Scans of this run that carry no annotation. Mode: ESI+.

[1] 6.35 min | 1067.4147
intense, over 25%: 553.369; 313.184; 554.378; 537.399; 295.152; 721.330; 512.738; 519.820; 778.348; 719.324; 158.956; 538.398; 418.991; 357.145; 372.167; 373.160; 487.223; 129.987; 551.461; 722.357; 176.062; 314.190

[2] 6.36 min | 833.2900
intense, over 25%: 537.398; 371.157; 538.393; 462.790; 553.365; 574.047; 427.928; 488.251; 319.236; 246.882; 505.143; 220.097; 530.882; 697.319; 321.232; 341.780; 369.213; 487.231; 144.104; 192.940; 323.022; 463.801

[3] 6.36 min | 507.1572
intense, over 25%: 505.336; 215.097; 401.461; 142.055; 262.098; 436.256; 209.253; 407.264; 419.187; 418.018; 383.342; 147.024; 191.035; 220.744; 274.097; 181.024; 414.315; 422.211; 321.328; 111.035; 321.036; 381.171

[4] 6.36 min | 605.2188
intense, over 25%: 537.393; 359.741; 490.849; 298.048; 538.417; 353.973; 538.323; 568.814; 295.076; 134.090; 141.069; 178.936; 389.151; 556.779; 293.929; 387.147; 264.766; 268.927; 303.730; 539.401; 437.241; 540.409

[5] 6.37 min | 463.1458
intense, over 25%: 199.096; 437.176; 129.036; 352.178; 365.156; 311.195; 215.089; 306.881; 385.282; 377.192; 460.182; 157.092; 337.164; 431.368; 357.897; 142.061; 171.063; 161.013; 181.021; 250.302; 200.085; 222.967

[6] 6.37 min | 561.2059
intense, over 25%: 129.982; 360.753; 444.156; 193.095; 283.031; 414.186; 448.339; 468.106; 403.417; 393.211; 171.033; 394.224; 177.038; 307.003; 175.147; 365.144; 506.529; 128.956; 311.304; 477.293; 244.112; 383.140

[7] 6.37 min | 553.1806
intense, over 25%: 551.351 | moderate, 5 to 25%: 528.267; 545.509; 156.076; 109.101; 303.131; 493.251; 186.096; 345.191; 140.882; 171.064; 127.036; 203.030; 264.944; 259.110; 313.175; 128.954; 474.349; 218.073; 229.080; 310.897; 333.177

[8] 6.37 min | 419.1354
intense, over 25%: 155.065; 357.231; 279.849; 171.064; 157.084; 234.160; 222.062; 360.213; 199.098; 355.116; 329.106; 293.131; 335.178 | moderate, 5 to 25%: 344.692

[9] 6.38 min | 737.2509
intense, over 25%: 371.165; 578.443; 411.169; 352.387; 533.881; 551.139; 430.286; 673.322; 537.414; 707.393; 455.128; 547.128; 331.069; 526.909; 389.178; 537.381; 586.753; 604.829; 655.016; 696.426; 390.143; 653.183

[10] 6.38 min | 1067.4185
intense, over 25%: 553.371; 313.170; 371.156; 551.407; 537.390; 907.827; 488.036; 685.721 | moderate, 5 to 25%: 360.908; 312.186; 372.161; 387.128; 827.840; 401.130; 491.082; 557.361; 314.183; 373.155; 264.912; 505.969; 549.127; 959.249

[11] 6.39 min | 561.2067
intense, over 25%: 545.095; 373.170; 229.083; 260.129; 306.163; 140.953; 200.993; 504.444; 398.412; 558.969; 133.981; 371.150; 544.138; 361.850; 523.069; 303.235; 386.290; 357.171; 450.457; 510.096; 357.758; 389.245

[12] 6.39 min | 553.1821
intense, over 25%: 551.351; 313.180 | moderate, 5 to 25%: 519.847; 120.990; 278.802; 521.814; 550.625; 202.916; 551.648; 171.064; 216.091; 258.082; 256.964; 264.261; 372.144; 301.283; 466.252; 551.442; 126.064; 259.100; 305.147; 425.223

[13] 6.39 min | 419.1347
intense, over 25%: 209.083; 333.169; 349.185; 259.152; 357.276; 262.007; 155.068; 146.983; 171.059; 255.792; 295.189; 292.123; 417.322; 245.941; 416.132 | moderate, 5 to 25%: 347.184; 208.249

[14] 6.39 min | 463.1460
intense, over 25%: 337.170; 223.062; 199.096; 415.134; 303.061; 243.941; 218.079; 171.062; 186.099; 209.002; 215.080; 318.111; 365.156; 189.100; 408.285; 298.000; 419.176; 420.181; 140.998; 232.081; 386.849; 200.959

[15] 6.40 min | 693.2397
intense, over 25%: 668.203; 365.102; 690.629; 312.974; 647.276; 502.113; 371.160; 240.889; 539.381; 473.110; 537.409; 372.148; 689.086; 691.324; 450.187; 258.889; 410.733; 337.269; 466.905; 467.787; 674.169; 690.330

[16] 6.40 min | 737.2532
intense, over 25%: 371.162; 462.705; 228.836; 320.056; 186.890; 337.097; 459.132; 197.022; 437.016; 701.292; 423.853; 666.085; 734.652; 285.121; 553.112; 249.720; 372.167; 597.646; 698.044; 439.137; 408.152; 429.135

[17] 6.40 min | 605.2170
intense, over 25%: 537.387; 149.031; 95.085; 371.162; 336.399; 235.062; 569.877; 539.404; 373.170; 443.208; 221.117; 281.232; 542.246; 354.854; 425.050; 538.369; 538.420; 248.962 | moderate, 5 to 25%: 338.026

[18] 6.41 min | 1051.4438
intense, over 25%: 537.394; 538.396 | moderate, 5 to 25%: 539.395

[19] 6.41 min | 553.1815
intense, over 25%: 551.346; 110.106; 210.230; 508.143; 109.101; 551.397; 283.266; 371.162; 232.072; 465.419; 354.116; 473.329; 550.616 | moderate, 5 to 25%: 314.183; 153.987; 467.189; 486.340; 474.332; 549.225; 385.172; 355.131; 550.359

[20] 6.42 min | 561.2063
intense, over 25%: 342.206; 283.286; 236.961; 340.229; 452.005; 181.064; 132.981; 497.219; 149.097; 401.154; 497.361; 556.934; 438.199; 357.152; 368.273; 409.214; 551.139; 404.798; 546.304; 343.943; 340.823 | moderate, 5 to 25%: 168.151

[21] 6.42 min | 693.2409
intense, over 25%: 174.110; 371.179; 254.927; 485.221; 379.281; 241.925; 129.991; 291.223; 537.397; 248.874; 356.934; 539.395; 537.355; 355.266; 656.810; 378.177; 540.403; 691.444; 265.982; 339.154; 371.158; 288.914

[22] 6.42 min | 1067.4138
intense, over 25%: 553.369; 554.369 | moderate, 5 to 25%: 372.159; 537.390; 537.428; 555.352; 483.089; 551.410; 555.398; 419.399; 321.143; 313.188; 552.392; 158.971; 538.368; 263.201; 556.364; 667.046; 303.079; 539.388; 820.795; 374.244

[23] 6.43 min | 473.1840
intense, over 25%: 305.165; 243.100; 387.199; 343.755; 385.192; 351.137; 172.113; 350.157; 169.027; 332.338; 471.320; 383.768; 390.122; 118.057; 173.114; 402.487; 406.161; 179.067; 465.518; 446.155; 469.171; 409.312

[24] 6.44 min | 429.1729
intense, over 25%: 311.301; 121.106; 285.326; 120.101; 184.212; 392.871; 233.101; 312.306; 379.720; 420.235; 311.203; 186.991; 172.989; 324.322; 351.212; 158.956; 371.170; 426.357 | moderate, 5 to 25%: 261.126; 300.904; 320.142; 351.772

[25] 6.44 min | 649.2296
intense, over 25%: 158.966; 396.326; 485.161; 532.287; 226.953; 238.871; 559.356; 625.503; 389.980; 288.921; 369.168; 132.094; 522.661; 647.439; 446.176; 392.188; 647.363; 340.167; 510.043; 401.829; 230.928; 402.323

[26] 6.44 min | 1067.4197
intense, over 25%: 313.183; 554.380; 555.370; 553.374; 537.385; 538.430; 501.650; 549.230; 472.047; 375.007; 473.397; 419.224; 556.348; 208.890; 510.745; 537.456; 936.432; 407.080; 281.306; 469.098; 363.188; 386.193

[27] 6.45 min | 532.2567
intense, over 25%: 115.022; 105.000; 198.972; 465.720; 307.046; 212.110; 327.941; 216.982; 146.956; 235.994; 330.158; 385.187; 435.940; 286.882; 129.985; 177.094; 221.905; 247.207; 449.183; 289.120; 399.271; 511.320

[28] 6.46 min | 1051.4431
intense, over 25%: 537.394; 538.397 | moderate, 5 to 25%: 539.394

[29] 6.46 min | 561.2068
intense, over 25%: 451.346; 405.227; 501.133; 475.261; 417.950; 472.466; 393.079; 342.852; 483.742; 499.744; 324.286; 330.900; 369.045; 335.772; 494.973; 322.750; 440.670; 479.884; 237.249; 383.289; 559.093; 281.006

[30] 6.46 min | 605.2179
intense, over 25%: 537.395; 162.940; 540.386; 313.806; 412.705; 467.870; 508.965; 343.825; 469.240; 348.866; 197.971; 538.079; 603.637; 591.634; 357.337; 233.916; 239.154; 271.106; 472.985; 351.201; 243.116; 250.315

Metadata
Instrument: maXis
Run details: method: Bruker maXis qTOF, positive ESI, C18 reversed phase LC-MS/MS; material: natural product library compound MLS000697724; run type: standard
Study: NIH Natural Products Library
